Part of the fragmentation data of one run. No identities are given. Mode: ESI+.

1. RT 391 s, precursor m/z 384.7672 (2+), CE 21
102.0897 0.319 | 103.0922 0.047 | 107.0708 0.072 | 119.0474 0.063 | 123.1141 0.069 | 128.1041 0.036 | 138.0527 1.000 | 152.0682 0.042 | 153.0760 0.288 | 170.0784 0.076 | 200.0340 0.379 | 202.1037 0.094 | 384.7669 0.051 | 585.3625 0.052

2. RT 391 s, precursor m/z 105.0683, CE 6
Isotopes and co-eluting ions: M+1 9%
103.0524 0.130 | 105.0683 1.000

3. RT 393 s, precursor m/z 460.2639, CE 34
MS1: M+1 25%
107.0836 0.135 | 111.0413 0.048 | 119.0840 1.000 | 120.0869 0.147 | 129.0526 0.040 | 135.0786 0.333

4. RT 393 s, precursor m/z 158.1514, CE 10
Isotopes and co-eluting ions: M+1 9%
102.0101 0.033 | 102.0896 0.371 | 103.0916 0.052 | 114.9827 0.026 | 115.0518 0.025 | 139.0570 0.017 | 158.1509 1.000

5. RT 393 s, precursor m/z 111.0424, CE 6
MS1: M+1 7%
110.0586 0.010 | 111.0422 1.000 | 111.0787 0.054

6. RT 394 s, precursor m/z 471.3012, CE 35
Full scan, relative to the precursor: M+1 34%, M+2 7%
101.0575 0.072 | 102.0899 1.000 | 103.0937 0.080 | 119.0869 0.053 | 122.1046 0.056 | 123.1145 0.513 | 124.1162 0.075 | 145.0445 0.067 | 162.0718 0.049 | 185.0488 0.072 | 202.1031 0.233 | 324.2138 0.168 | 371.2103 0.080 | 471.2981 0.079

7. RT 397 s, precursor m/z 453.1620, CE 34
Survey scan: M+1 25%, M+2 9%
113.1049 0.257 | 114.0885 1.000 | 121.1006 0.154 | 126.0874 0.156 | 138.0633 0.163 | 209.1606 0.625 | 226.1868 0.217 | 227.1884 0.319 | 228.1528 0.274 | 244.8313 0.203 | 322.2432 0.484 | 375.1922 0.239 | 435.3303 0.176 | 451.2448 0.548

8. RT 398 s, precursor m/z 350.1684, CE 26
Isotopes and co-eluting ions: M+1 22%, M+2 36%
100.0375 0.027 | 102.0878 0.030 | 107.0832 0.034 | 115.0360 0.042 | 123.1147 0.098 | 124.1098 0.537 | 136.0501 1.000 | 137.0514 0.094 | 138.0470 0.053 | 140.1416 0.031 | 162.0654 0.032 | 169.0982 0.026 | 202.1026 0.047 | 256.2585 0.030

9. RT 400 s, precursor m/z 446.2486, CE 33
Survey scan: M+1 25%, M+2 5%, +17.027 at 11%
103.0740 0.021 | 107.0839 0.104 | 108.0898 0.035 | 109.0982 0.041 | 111.0419 0.040 | 112.0740 0.026 | 119.0836 1.000 | 120.0853 0.043 | 133.0639 0.041 | 135.0780 0.335 | 136.0817 0.040 | 149.1292 0.029 | 195.1390 0.025

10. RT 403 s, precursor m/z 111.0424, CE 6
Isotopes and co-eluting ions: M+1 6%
110.0550 0.006 | 111.0427 1.000 | 111.0774 0.081

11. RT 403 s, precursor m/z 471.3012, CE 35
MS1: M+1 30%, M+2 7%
101.0210 0.035 | 102.0899 1.000 | 103.0925 0.070 | 119.0825 0.036 | 123.0787 0.037 | 123.1153 0.210 | 129.0913 0.050 | 143.0684 0.030 | 145.0484 0.032 | 159.0634 0.033 | 184.1656 0.056 | 202.1031 0.188 | 325.2171 0.049 | 371.2097 0.037

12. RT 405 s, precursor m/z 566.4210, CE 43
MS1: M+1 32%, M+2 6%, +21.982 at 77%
113.1057 0.183 | 114.0897 1.000 | 192.1333 0.065 | 209.1610 0.491 | 226.1885 0.180 | 227.1703 0.116 | 228.1539 0.193 | 321.2595 0.070 | 322.2456 0.320 | 339.2700 0.113 | 341.2359 0.059 | 435.3255 0.114 | 548.4116 0.085 | 566.4217 0.178

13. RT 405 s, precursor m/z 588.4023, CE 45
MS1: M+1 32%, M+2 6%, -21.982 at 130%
102.0911 0.016 | 132.9823 0.012 | 163.1465 0.010 | 172.2054 0.013 | 203.1079 0.010 | 215.0365 0.009 | 261.9478 0.009 | 284.1829 0.019 | 321.0606 0.010 | 370.2704 0.011 | 411.2600 0.011 | 452.2358 0.011 | 570.3997 0.019 | 588.4021 1.000

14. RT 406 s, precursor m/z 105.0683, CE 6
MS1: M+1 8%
103.0533 0.091 | 105.0680 1.000

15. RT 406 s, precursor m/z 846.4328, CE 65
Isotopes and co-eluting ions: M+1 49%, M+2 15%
101.0558 0.233 | 103.0920 0.086 | 107.0798 0.124 | 119.0831 1.000 | 129.0529 0.023 | 133.0838 0.230 | 135.0777 0.590 | 174.8939 0.122 | 356.1520 0.147 | 357.1270 0.250 | 424.1713 0.036 | 450.2507 0.049 | 603.7428 0.110 | 614.8507 0.130

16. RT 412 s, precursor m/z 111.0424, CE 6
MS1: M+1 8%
108.0511 0.012 | 111.0426 1.000

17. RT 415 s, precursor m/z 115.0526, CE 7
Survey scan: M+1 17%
114.0883 0.033 | 115.0525 1.000 | 115.0920 0.034

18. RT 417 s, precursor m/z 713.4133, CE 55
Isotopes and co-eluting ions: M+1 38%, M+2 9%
102.0887 0.134 | 115.0361 0.203 | 123.1159 0.664 | 128.1052 0.061 | 128.9622 0.060 | 133.0476 0.066 | 135.0764 0.054 | 139.0016 0.058 | 159.0629 0.237 | 202.1022 0.102 | 216.1203 1.000 | 228.1162 0.074 | 242.1326 0.092 | 285.1773 0.147

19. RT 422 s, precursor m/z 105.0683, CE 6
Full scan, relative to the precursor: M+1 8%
103.0537 0.196 | 105.0681 1.000

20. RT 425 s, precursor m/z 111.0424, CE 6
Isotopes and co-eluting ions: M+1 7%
111.0422 1.000 | 111.0783 0.080 | 111.1951 0.011

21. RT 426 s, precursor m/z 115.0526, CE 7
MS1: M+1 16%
103.0528 0.062 | 115.0523 1.000

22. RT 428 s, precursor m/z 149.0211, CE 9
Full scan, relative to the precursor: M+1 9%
105.0316 0.008 | 105.0673 0.035 | 108.0583 0.019 | 109.0598 0.021 | 121.0261 0.222 | 121.0986 0.049 | 122.0283 0.045 | 128.0618 0.015 | 149.0202 1.000

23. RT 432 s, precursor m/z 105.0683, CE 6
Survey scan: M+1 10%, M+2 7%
102.0440 0.025 | 103.0513 0.162 | 105.0686 1.000

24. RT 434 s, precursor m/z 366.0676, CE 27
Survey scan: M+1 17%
122.0581 0.422 | 138.0513 0.041 | 152.0685 0.303 | 182.0236 0.042 | 216.0129 0.037 | 278.0439 0.031 | 289.0649 0.062 | 293.0686 0.155 | 318.0610 0.121 | 319.0679 0.039 | 320.0287 0.030 | 322.0406 0.039 | 364.0510 0.030 | 366.0661 1.000

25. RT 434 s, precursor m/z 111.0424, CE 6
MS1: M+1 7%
110.0312 0.006 | 111.0416 1.000 | 111.0764 0.048

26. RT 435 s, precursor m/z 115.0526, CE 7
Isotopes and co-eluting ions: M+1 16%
114.0886 0.037 | 115.0521 1.000 | 115.0911 0.011

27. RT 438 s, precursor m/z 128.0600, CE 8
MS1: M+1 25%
100.1013 0.027 | 102.0444 0.081 | 103.0449 0.007 | 115.0532 0.067 | 116.0585 0.019 | 128.0603 1.000

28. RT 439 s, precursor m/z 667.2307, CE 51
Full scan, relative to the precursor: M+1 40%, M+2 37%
132.0775 0.065 | 160.0737 0.096 | 174.0886 0.588 | 192.0975 0.087 | 195.0627 1.000 | 199.0193 0.075 | 200.1021 0.082 | 203.1044 0.065 | 222.1077 0.064 | 236.1255 0.099 | 276.1317 0.064 | 365.1824 0.103 | 373.1980 0.063 | 397.2079 0.101

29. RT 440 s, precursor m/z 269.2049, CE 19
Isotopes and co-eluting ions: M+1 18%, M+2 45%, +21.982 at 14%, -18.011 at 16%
105.0674 0.912 | 109.0998 0.938 | 110.1029 0.684 | 121.1011 0.818 | 133.0974 0.797 | 145.0997 1.000 | 147.1118 0.650 | 161.1302 0.766 | 173.1308 0.795 | 184.0949 0.678 | 197.1283 0.687 | 213.1563 0.640 | 226.2486 0.760 | 253.1955 0.693

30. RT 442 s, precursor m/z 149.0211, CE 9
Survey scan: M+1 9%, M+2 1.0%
121.0251 0.130 | 122.0308 0.010 | 123.1133 0.027 | 149.0209 1.000

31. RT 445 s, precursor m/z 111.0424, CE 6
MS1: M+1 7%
111.0217 0.023 | 111.0427 1.000 | 111.0792 0.026 | 111.0950 0.007

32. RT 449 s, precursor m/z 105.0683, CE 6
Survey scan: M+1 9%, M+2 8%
103.0509 0.019 | 105.0683 1.000

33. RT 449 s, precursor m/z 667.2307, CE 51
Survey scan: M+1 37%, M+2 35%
145.0841 0.116 | 174.0880 0.648 | 195.0620 1.000 | 204.0971 0.104 | 209.0759 0.107 | 214.1090 0.144 | 224.1242 0.230 | 236.1249 0.269 | 283.0823 0.099 | 340.1492 0.135 | 365.1767 0.266 | 397.2059 0.311 | 448.7497 0.161 | 577.2402 0.135

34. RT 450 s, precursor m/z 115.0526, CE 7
113.9618 0.009 | 114.0917 0.045 | 114.9603 0.020 | 115.0052 0.014 | 115.0522 1.000 | 115.0839 0.024

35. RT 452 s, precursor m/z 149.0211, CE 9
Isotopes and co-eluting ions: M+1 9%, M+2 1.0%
121.0010 0.016 | 121.0253 0.241 | 122.0299 0.036 | 123.0669 0.027 | 149.0209 1.000

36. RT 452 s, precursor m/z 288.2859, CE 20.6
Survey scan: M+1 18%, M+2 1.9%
102.0891 0.052 | 106.0838 0.487 | 107.0869 0.051 | 116.0562 0.030 | 135.0412 0.040 | 136.0429 0.043 | 172.0445 0.034 | 177.1265 0.023 | 201.0511 0.071 | 202.0554 0.050 | 203.0555 0.037 | 244.2599 0.099 | 270.2774 0.044 | 288.2847 1.000

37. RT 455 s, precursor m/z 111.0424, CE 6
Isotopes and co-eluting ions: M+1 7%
111.0423 1.000 | 111.0809 0.016

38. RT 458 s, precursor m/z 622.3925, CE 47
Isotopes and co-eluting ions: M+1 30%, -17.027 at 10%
103.0739 1.000 | 117.0873 0.095 | 133.0840 0.361 | 135.1124 0.173 | 136.0509 0.158 | 142.9424 0.166 | 164.9158 0.135 | 190.0928 0.087 | 202.1019 0.090 | 316.0805 0.104 | 335.1006 0.089 | 342.2016 0.095 | 357.2050 0.139 | 494.2810 0.164

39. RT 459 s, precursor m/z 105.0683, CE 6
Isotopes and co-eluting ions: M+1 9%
103.0529 0.133 | 105.0676 1.000

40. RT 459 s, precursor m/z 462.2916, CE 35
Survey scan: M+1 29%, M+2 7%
107.0838 0.157 | 108.0880 0.026 | 111.0415 0.032 | 119.0836 1.000 | 120.0870 0.091 | 129.0521 0.020 | 135.0781 0.285 | 136.0815 0.051 | 198.1270 0.021 | 462.2948 0.068

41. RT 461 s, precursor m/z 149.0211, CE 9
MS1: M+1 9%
113.9674 0.009 | 120.0799 0.035 | 121.0249 0.108 | 121.0623 0.028 | 122.0916 0.028 | 129.9909 0.039 | 130.9813 0.017 | 133.0114 0.013 | 134.0927 0.020 | 135.0744 0.006 | 149.0206 1.000

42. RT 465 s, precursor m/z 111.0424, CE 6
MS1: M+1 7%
110.0042 0.011 | 110.0335 0.011 | 110.0659 0.008 | 111.0422 1.000 | 111.0773 0.072

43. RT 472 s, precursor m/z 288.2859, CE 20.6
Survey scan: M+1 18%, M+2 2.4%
105.0667 0.033 | 106.0844 0.429 | 107.0867 0.029 | 119.0827 0.027 | 123.1140 0.037 | 144.0520 0.032 | 150.1316 0.030 | 170.9937 0.036 | 172.0434 0.036 | 181.0218 0.030 | 201.0517 0.050 | 202.0531 0.132 | 270.2738 0.062 | 288.2846 1.000

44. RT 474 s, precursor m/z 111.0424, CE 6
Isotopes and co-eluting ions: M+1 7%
110.0586 0.017 | 111.0424 1.000 | 111.0784 0.074

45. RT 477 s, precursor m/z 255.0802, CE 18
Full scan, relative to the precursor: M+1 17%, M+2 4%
105.0689 0.026 | 123.1133 0.020 | 135.1138 0.025 | 143.0812 0.031 | 145.0983 0.030 | 147.1149 0.048 | 159.1149 0.027 | 184.0336 0.037 | 199.1432 0.022 | 213.0337 1.000 | 214.0371 0.127 | 255.0795 0.575

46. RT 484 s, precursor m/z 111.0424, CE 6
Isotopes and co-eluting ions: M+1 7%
111.0424 1.000 | 111.0788 0.060

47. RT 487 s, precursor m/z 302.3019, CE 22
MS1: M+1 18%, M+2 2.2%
102.0904 0.046 | 106.0842 0.153 | 121.0393 0.010 | 123.1133 0.009 | 145.0998 0.017 | 156.0895 0.023 | 192.9536 0.012 | 201.1233 0.008 | 201.1428 0.015 | 202.0969 0.013 | 240.2611 0.013 | 284.2895 0.081 | 285.2928 0.010 | 302.3004 1.000

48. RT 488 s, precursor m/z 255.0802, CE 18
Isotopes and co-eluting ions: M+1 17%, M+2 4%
113.0936 0.021 | 117.0651 0.025 | 121.0976 0.023 | 135.1174 0.023 | 147.1149 0.040 | 184.0330 0.022 | 213.0007 0.026 | 213.0334 1.000 | 214.0351 0.117 | 239.0431 0.025 | 240.0710 0.022 | 255.0801 0.580

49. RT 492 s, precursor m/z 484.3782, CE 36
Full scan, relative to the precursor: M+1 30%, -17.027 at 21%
102.0897 0.098 | 104.1062 0.382 | 105.1083 0.037 | 109.0991 0.022 | 123.1143 0.036 | 124.9977 0.166 | 133.0830 0.052 | 166.0600 0.067 | 184.0704 1.000 | 185.0746 0.054 | 299.2536 0.025

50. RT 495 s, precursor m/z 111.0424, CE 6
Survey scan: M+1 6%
110.0575 0.032 | 111.0426 1.000 | 111.0801 0.102

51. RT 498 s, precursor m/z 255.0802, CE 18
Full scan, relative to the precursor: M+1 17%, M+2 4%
135.0789 0.023 | 143.0841 0.024 | 145.0981 0.031 | 147.1135 0.026 | 153.0535 0.024 | 157.0977 0.032 | 159.1143 0.057 | 160.1152 0.026 | 173.1299 0.034 | 184.0327 0.032 | 213.0341 1.000 | 214.0370 0.111 | 215.0306 0.047 | 255.0800 0.612

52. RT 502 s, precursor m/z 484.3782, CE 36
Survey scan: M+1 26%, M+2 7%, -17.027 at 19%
104.1054 0.526 | 105.1080 0.021 | 124.9987 0.196 | 166.0602 0.050 | 184.0711 1.000 | 185.0743 0.050 | 299.2542 0.021

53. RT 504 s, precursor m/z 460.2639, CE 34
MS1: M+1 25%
107.0851 0.205 | 108.0866 0.041 | 111.0407 0.067 | 119.0834 1.000 | 120.0879 0.184 | 123.1135 0.034 | 129.0524 0.059 | 135.0782 0.430 | 147.0611 0.050 | 153.1257 0.033 | 159.1074 0.042 | 165.0254 0.044 | 297.1178 0.039 | 397.1185 0.028

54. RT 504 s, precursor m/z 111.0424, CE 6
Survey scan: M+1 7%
110.0590 0.030 | 111.0423 1.000 | 111.0795 0.024 | 111.1060 0.010

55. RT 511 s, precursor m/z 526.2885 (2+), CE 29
104.1054 0.688 | 105.1089 0.160 | 107.0830 0.079 | 123.1137 0.066 | 147.1155 0.073 | 159.1135 0.070 | 164.0078 0.088 | 184.0709 0.600 | 186.0747 0.072 | 227.1960 1.000 | 385.2695 0.188 | 413.0488 0.080 | 463.2177 0.067 | 481.2206 0.084

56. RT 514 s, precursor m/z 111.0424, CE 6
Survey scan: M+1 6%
111.0420 1.000 | 111.0792 0.044 | 111.1942 0.014

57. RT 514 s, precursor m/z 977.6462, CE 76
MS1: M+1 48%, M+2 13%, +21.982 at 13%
104.1056 0.553 | 105.1114 0.047 | 124.9981 0.084 | 133.0835 0.033 | 184.0704 1.000 | 185.0739 0.171 | 240.0974 0.057 | 258.1018 0.029 | 270.1846 0.032 | 285.9118 0.023 | 300.9844 0.023

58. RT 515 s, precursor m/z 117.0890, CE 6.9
115.0503 1.000

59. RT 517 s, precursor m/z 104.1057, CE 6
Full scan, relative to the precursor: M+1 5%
103.0555 0.037 | 104.1043 1.000 | 104.1343 0.010

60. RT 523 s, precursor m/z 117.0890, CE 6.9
115.0501 1.000 | 117.0873 0.687

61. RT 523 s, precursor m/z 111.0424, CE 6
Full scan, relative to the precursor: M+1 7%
111.0417 1.000

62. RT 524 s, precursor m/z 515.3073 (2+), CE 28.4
104.1056 1.000 | 133.0839 0.073 | 162.9440 0.049 | 184.0694 0.044 | 203.0443 0.059 | 236.9789 0.036 | 240.1019 0.035 | 313.2692 0.091 | 431.1797 0.052 | 457.2266 0.035 | 478.2576 0.040 | 478.3224 0.057 | 479.3293 0.026 | 630.1873 0.027

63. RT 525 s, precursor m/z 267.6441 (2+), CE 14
107.0835 0.393 | 111.5126 1.000 | 117.0670 0.438 | 119.0844 0.459 | 121.0585 0.341 | 137.1324 0.811 | 150.9433 0.434 | 176.1489 0.321 | 177.1588 0.554 | 183.1133 0.416 | 241.0591 0.423 | 269.1841 0.501 | 269.2248 0.819 | 269.2627 0.444

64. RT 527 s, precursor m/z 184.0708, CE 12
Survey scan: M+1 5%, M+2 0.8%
104.1051 0.061 | 124.9977 0.835 | 127.0000 0.036 | 166.0606 0.027 | 184.0702 1.000

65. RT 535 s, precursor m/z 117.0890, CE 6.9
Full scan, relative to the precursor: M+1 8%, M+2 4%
116.0608 1.000 | 117.0679 0.884

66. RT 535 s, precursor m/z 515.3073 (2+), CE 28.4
104.1054 1.000 | 105.1132 0.034 | 133.0835 0.032 | 139.1407 0.029 | 162.9451 0.073 | 181.0199 0.031 | 184.0707 0.062 | 267.6408 0.029 | 313.2669 0.086 | 431.1736 0.037 | 431.1917 0.032 | 478.3203 0.081 | 479.3229 0.037 | 555.1742 0.042

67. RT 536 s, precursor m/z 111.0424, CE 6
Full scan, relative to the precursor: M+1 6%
110.0550 0.011 | 111.0423 1.000 | 111.0819 0.065

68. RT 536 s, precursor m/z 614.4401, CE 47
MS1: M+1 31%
100.0689 0.024 | 103.0362 0.020 | 104.1034 0.070 | 109.1016 0.074 | 123.1171 0.027 | 135.1125 0.045 | 184.0700 0.121 | 185.0738 0.022 | 194.9564 0.023 | 227.1971 1.000 | 419.2437 0.021 | 423.0603 0.023 | 496.3430 0.021

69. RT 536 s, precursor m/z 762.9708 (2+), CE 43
104.1057 1.000 | 129.1004 0.148 | 133.0842 0.336 | 155.0684 0.063 | 184.0673 0.285 | 220.9949 0.238 | 313.2637 0.095 | 327.2800 0.075 | 419.1821 0.038 | 478.2618 0.039 | 555.1687 0.156 | 579.3086 0.051 | 583.4024 0.088 | 628.2477 0.040

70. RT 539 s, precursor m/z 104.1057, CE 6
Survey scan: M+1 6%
104.1054 1.000

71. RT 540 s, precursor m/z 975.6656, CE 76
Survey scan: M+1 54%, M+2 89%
104.1057 1.000 | 123.1113 0.225 | 126.0949 0.227 | 136.9978 0.189 | 146.9762 0.335 | 166.0550 0.258 | 184.0714 0.826 | 416.1902 0.084 | 460.2471 0.233 | 741.4173 0.109

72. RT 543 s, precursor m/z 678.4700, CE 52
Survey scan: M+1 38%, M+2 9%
101.0546 0.170 | 107.0436 0.256 | 117.0575 0.382 | 121.0623 0.325 | 121.0970 0.424 | 133.0865 1.000 | 147.0776 0.763 | 149.0946 0.539 | 177.1114 0.307 | 217.1063 0.343 | 247.1998 0.267 | 291.2358 0.394 | 447.3008 0.453 | 659.4705 0.167

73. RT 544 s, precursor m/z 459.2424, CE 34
107.0830 0.438 | 109.0621 0.388 | 109.0998 0.224 | 119.0833 0.571 | 121.0969 0.293 | 135.0766 0.618 | 146.9792 1.000 | 162.0324 0.183 | 175.1335 0.182 | 176.9895 0.223 | 248.1179 0.290 | 313.2712 0.456 | 314.2696 0.420 | 457.3462 0.776

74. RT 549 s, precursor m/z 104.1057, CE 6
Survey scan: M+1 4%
103.0531 0.096 | 104.1054 1.000

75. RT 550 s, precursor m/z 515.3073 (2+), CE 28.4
104.1055 1.000 | 105.1081 0.114 | 109.0982 0.035 | 111.5106 0.037 | 148.5336 0.042 | 162.9457 0.077 | 184.0699 0.051 | 186.0762 0.042 | 192.9534 0.036 | 240.0933 0.040 | 295.1944 0.050 | 316.9443 0.055 | 478.3235 0.070 | 513.3693 0.043

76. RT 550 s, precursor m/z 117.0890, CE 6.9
117.0738 1.000 | 117.0986 0.249

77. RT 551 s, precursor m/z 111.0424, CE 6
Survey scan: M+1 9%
111.0423 1.000 | 111.0773 0.053 | 111.1721 0.012 | 111.2933 0.010 | 111.4257 0.017

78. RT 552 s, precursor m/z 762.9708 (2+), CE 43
104.1055 1.000 | 113.0564 0.052 | 114.0900 0.074 | 133.0843 0.148 | 137.0576 0.068 | 184.0715 0.108 | 203.0394 0.094 | 209.1129 0.081 | 260.9179 0.049 | 270.3110 0.062 | 338.2189 0.053 | 485.7665 0.047 | 555.1649 0.065 | 585.1878 0.043

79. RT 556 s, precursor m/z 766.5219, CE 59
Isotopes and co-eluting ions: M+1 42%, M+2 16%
104.1060 1.000 | 121.0623 0.105 | 124.9955 0.088 | 136.9279 0.050 | 162.9460 0.063 | 170.0892 0.049 | 198.0871 0.073 | 222.0121 0.046 | 242.9069 0.051 | 313.2727 0.086 | 316.9419 0.094 | 364.0510 0.083 | 366.0538 0.048 | 459.2352 0.121

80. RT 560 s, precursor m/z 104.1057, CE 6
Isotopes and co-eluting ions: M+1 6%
103.6663 0.020 | 104.0561 0.282 | 104.0843 0.134 | 104.1064 1.000 | 104.3161 0.058

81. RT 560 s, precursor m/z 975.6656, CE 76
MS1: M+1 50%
104.1059 0.279 | 105.1081 0.174 | 114.9043 0.332 | 124.9943 0.345 | 125.0533 0.445 | 163.1203 0.096 | 184.0699 1.000 | 185.0723 0.194 | 429.4235 0.345 | 555.0415 0.448

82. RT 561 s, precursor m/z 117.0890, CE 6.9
116.0599 0.166 | 116.1100 0.262 | 117.0671 1.000 | 117.0889 0.649

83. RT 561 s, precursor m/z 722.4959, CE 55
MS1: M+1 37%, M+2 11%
118.0767 0.153 | 120.9971 0.247 | 121.0623 0.546 | 121.1018 0.356 | 123.1095 0.167 | 126.0558 0.154 | 133.0826 1.000 | 145.0994 0.259 | 149.0606 0.223 | 180.1464 0.168 | 187.1071 0.302 | 192.0686 0.214 | 247.2022 0.357 | 432.3158 0.216

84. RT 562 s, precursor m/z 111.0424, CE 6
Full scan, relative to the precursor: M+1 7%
110.0583 0.015 | 111.0430 1.000 | 111.0770 0.088 | 111.1427 0.006

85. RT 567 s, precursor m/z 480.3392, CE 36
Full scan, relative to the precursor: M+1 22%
104.1052 1.000 | 105.1103 0.069 | 124.9973 0.544 | 163.0136 0.104 | 164.0154 0.060 | 166.0602 0.348 | 167.0623 0.038 | 176.0060 0.044 | 181.0234 0.277 | 184.0702 0.550 | 185.0740 0.038 | 240.0926 0.055 | 339.2769 0.038 | 480.3394 0.046

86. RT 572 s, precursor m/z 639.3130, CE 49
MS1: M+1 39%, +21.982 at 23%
100.1083 0.280 | 117.0080 0.553 | 123.1143 0.161 | 133.1003 0.276 | 147.0187 0.377 | 147.1142 0.514 | 149.0996 0.248 | 181.0235 1.000 | 227.0441 0.288 | 231.0750 0.298 | 243.1474 0.249 | 265.1899 0.172 | 313.1136 0.169 | 369.1769 0.454

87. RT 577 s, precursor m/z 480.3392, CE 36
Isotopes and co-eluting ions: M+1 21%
100.0698 0.062 | 104.1055 0.829 | 106.9868 0.094 | 111.1139 0.076 | 118.9882 0.070 | 124.9981 1.000 | 163.0101 0.146 | 166.0617 0.076 | 181.0246 0.229 | 184.0701 0.553 | 240.0954 0.189 | 307.2424 0.054 | 478.3191 0.069 | 480.3380 0.117

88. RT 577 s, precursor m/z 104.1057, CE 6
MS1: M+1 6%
103.0600 0.013 | 104.1053 1.000

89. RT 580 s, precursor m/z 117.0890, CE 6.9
116.0611 1.000

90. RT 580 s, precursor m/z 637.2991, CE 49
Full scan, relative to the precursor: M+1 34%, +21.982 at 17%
141.0675 0.175 | 147.1146 0.449 | 151.0132 0.093 | 161.1285 0.050 | 163.0129 0.109 | 175.0121 0.084 | 221.0289 0.065 | 227.0434 0.083 | 239.0416 0.164 | 337.0184 1.000 | 393.0803 0.432 | 469.1096 0.107 | 525.1765 0.155 | 581.2349 0.068

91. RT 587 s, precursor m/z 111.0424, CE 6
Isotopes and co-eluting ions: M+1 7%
110.0371 0.027 | 110.0586 0.031 | 111.0417 1.000 | 111.0775 0.117

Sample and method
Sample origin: Homo sapiens
Acquired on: Agilent 6550 QTOF
Method: RPLC positive mode
Material: follicular fluid
Run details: sample source: Follicular fluid; fertility status: Control
Study: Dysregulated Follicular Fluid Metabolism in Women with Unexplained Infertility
